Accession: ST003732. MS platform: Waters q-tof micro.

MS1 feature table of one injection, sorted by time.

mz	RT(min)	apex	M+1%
911.565	4.43	3.6e3	58
912.555	4.43	1.7e3	-
709.599	4.43	3.6e3	-
633.525	4.43	3.0e3	-
390.275	4.43	1.9e3	-
508.282	4.43	8.9e3	35
385.274	4.43	6.7e3	25
512.508	4.43	2.2e3	38
787.492	4.43	1.5e3	-
892.590	4.43	1.4e3	-
364.262	4.44	1.2e4	25
706.019	4.44	4.5e3	-
634.526	4.44	1.5e3	-
743.583	4.44	7.0e3	-
812.532	4.44	2.6e3	-
786.474	4.44	2.3e3	-
739.524	4.44	1.5e3	-
617.551	4.45	2.1e3	-
771.595	4.45	1.5e3	-
804.559	4.46	1.0e4	54
822.533	4.46	4.0e3	-
842.569	4.46	3.9e3	-
797.519	4.46	2.2e3	-
886.633	4.46	1.1e4	59
736.562	4.46	1.5e3	-
641.551	4.46	5.1e3	40
725.534	4.46	3.5e3	-
798.602	4.46	2.0e3	-
791.570	4.46	1.8e3	-
756.599	4.46	1.4e3	-
796.519	4.47	5.3e3	-
815.564	4.47	3.1e3	-
712.521	4.47	2.9e3	-
843.567	4.47	1.8e3	-
731.562	4.47	1.4e3	-
784.867	4.47	8.2e3	-
901.573	4.47	2.0e3	-
814.586	4.48	6.9e3	-
655.565	4.48	3.9e3	-
784.500	4.48	3.4e3	42
784.738	4.48	2.6e3	-
823.540	4.48	2.6e3	-
745.556	4.48	2.4e3	-
785.036	4.48	2.3e3	-
849.557	4.48	2.3e3	48
901.584	4.48	2.2e3	-
932.615	4.48	1.7e3	-
692.549	4.48	1.2e4	-
719.528	4.48	2.4e3	-
915.597	4.48	2.1e3	-
888.643	4.48	1.8e3	-
813.535	4.48	1.5e3	-
672.495	4.48	3.0e3	42
739.514	4.48	2.9e3	-
848.541	4.48	2.1e3	-
604.540	4.49	2.6e3	-
613.555	4.49	3.5e3	-
731.604	4.49	2.7e3	-
873.586	4.49	2.5e3	-
604.534	4.49	2.2e3	-
863.561	4.49	2.1e3	-
916.594	4.49	1.5e3	-
848.616	4.49	9.3e3	65
848.550	4.49	3.3e3	-
712.497	4.49	3.2e3	-
758.495	4.51	2.1e3	-
601.519	4.51	8.5e3	46
764.526	4.51	7.4e3	52
771.572	4.51	1.8e3	-
698.511	4.52	6.0e3	39
699.511	4.52	2.5e3	-
844.588	4.52	1.9e3	79
800.545	4.52	1.5e3	-
730.573	4.52	3.4e3	-
739.511	4.52	1.6e3	-
874.573	4.52	1.5e3	-
704.560	4.53	7.3e3	-
747.010	4.53	5.2e3	-
756.581	4.53	3.8e3	50
731.588	4.53	3.2e3	-
739.570	4.53	2.9e3	-
728.528	4.53	2.4e3	31
864.571	4.53	1.5e3	-
506.492	4.53	9.4e3	31
784.512	4.53	4.4e3	49
776.595	4.53	4.0e3	-
799.599	4.53	2.5e3	-
753.551	4.53	1.4e3	-
779.547	4.53	1.4e3	-
727.560	4.54	1.9e3	-
625.520	4.54	6.5e3	37
789.539	4.54	6.2e3	-
804.576	4.54	2.9e3	-
738.533	4.54	1.9e3	-
747.501	4.54	1.5e3	-
102.128	4.54	1.4e3	-
842.595	4.54	2.2e3	-
862.554	4.54	1.5e3	-
755.543	4.55	4.3e3	55
730.517	4.55	3.6e3	-
838.551	4.55	7.4e3	-
591.535	4.55	6.6e3	54
842.607	4.55	2.8e3	46
703.569	4.55	2.1e3	-
736.588	4.56	1.6e3	63
754.539	4.56	9.3e3	-
804.592	4.57	3.9e3	42
690.506	4.57	3.6e3	-
575.504	4.57	1.6e3	-
768.870	4.57	9.9e3	-
769.038	4.57	2.9e3	-
937.577	4.57	2.5e3	61
749.519	4.57	1.7e3	-
704.533	4.58	3.3e3	-
761.588	4.58	1.8e3	-
932.623	4.58	1.1e4	64
807.556	4.58	5.7e3	-
789.549	4.59	4.4e3	-
815.556	4.59	3.5e3	-
651.532	4.59	2.1e3	-
859.584	4.59	1.5e3	-
538.520	4.59	4.8e3	22
718.822	4.59	2.9e3	-
837.534	4.59	1.7e3	-
577.524	4.59	1.6e3	-
756.539	4.59	6.0e3	44
718.852	4.59	4.7e3	-
731.604	4.59	3.4e3	-
845.596	4.59	1.9e3	48
882.603	4.60	1.8e3	49
911.564	4.60	4.7e3	70
856.584	4.60	8.7e3	58
848.560	4.60	5.1e3	46
810.886	4.60	2.5e3	-
849.615	4.60	1.4e3	-
540.536	4.61	6.6e3	39
628.537	4.61	2.0e3	-
872.555	4.61	2.0e3	51
730.566	4.61	1.8e3	-
387.291	4.62	5.2e3	39
635.540	4.62	2.5e3	-
774.524	4.62	1.8e3	-
510.299	4.62	8.4e3	29
627.536	4.62	4.0e3	-
788.492	4.63	2.7e3	42
390.278	4.63	4.7e3	-
789.559	4.63	1.8e3	-
840.645	4.63	1.5e3	-
772.517	4.63	9.8e3	53
814.620	4.63	4.1e3	-
690.522	4.63	1.5e3	-
819.575	4.64	3.6e3	-
730.559	4.64	2.3e3	-
724.776	4.64	1.7e3	-
724.813	4.64	1.7e3	-
764.528	4.64	1.6e3	-
391.280	4.64	1.5e3	-
717.544	4.64	4.8e3	-
762.473	4.64	2.4e3	41
808.575	4.64	1.9e3	-
808.617	4.65	2.5e3	-
797.624	4.65	1.7e3	-
912.650	4.65	2.0e3	-
648.499	4.65	1.9e3	-
822.641	4.65	1.6e3	-
807.616	4.66	6.8e3	-
762.483	4.66	2.2e3	-
864.644	4.66	2.1e3	-
791.535	4.66	1.7e3	-
858.598	4.66	8.0e3	53
613.520	4.66	3.7e3	42
887.635	4.66	2.4e3	-
809.600	4.66	2.3e3	-
818.598	4.67	6.8e3	78
840.640	4.67	1.9e3	-
874.570	4.67	1.7e3	-
764.615	4.68	4.6e3	32
533.495	4.68	2.3e3	-
849.562	4.68	1.9e3	-
434.269	4.68	1.4e3	-
696.497	4.68	3.2e3	53
563.504	4.68	3.0e3	47
782.603	4.69	9.5e3	74
102.128	4.69	1.4e3	-
790.552	4.69	4.9e3	-
848.551	4.69	2.3e3	-
886.632	4.70	3.9e3	-
589.519	4.70	3.4e3	41
733.555	4.70	3.4e3	-
722.586	4.70	3.2e3	16
311.259	4.70	2.7e3	-
722.515	4.70	2.2e3	-
748.506	4.70	1.4e3	-
808.571	4.71	4.1e3	-
722.506	4.71	1.9e3	-
522.522	4.71	1.8e3	-
791.549	4.71	1.5e3	-
149.024	4.71	2.2e3	-
732.608	4.71	1.8e3	-
803.573	4.71	1.6e3	-
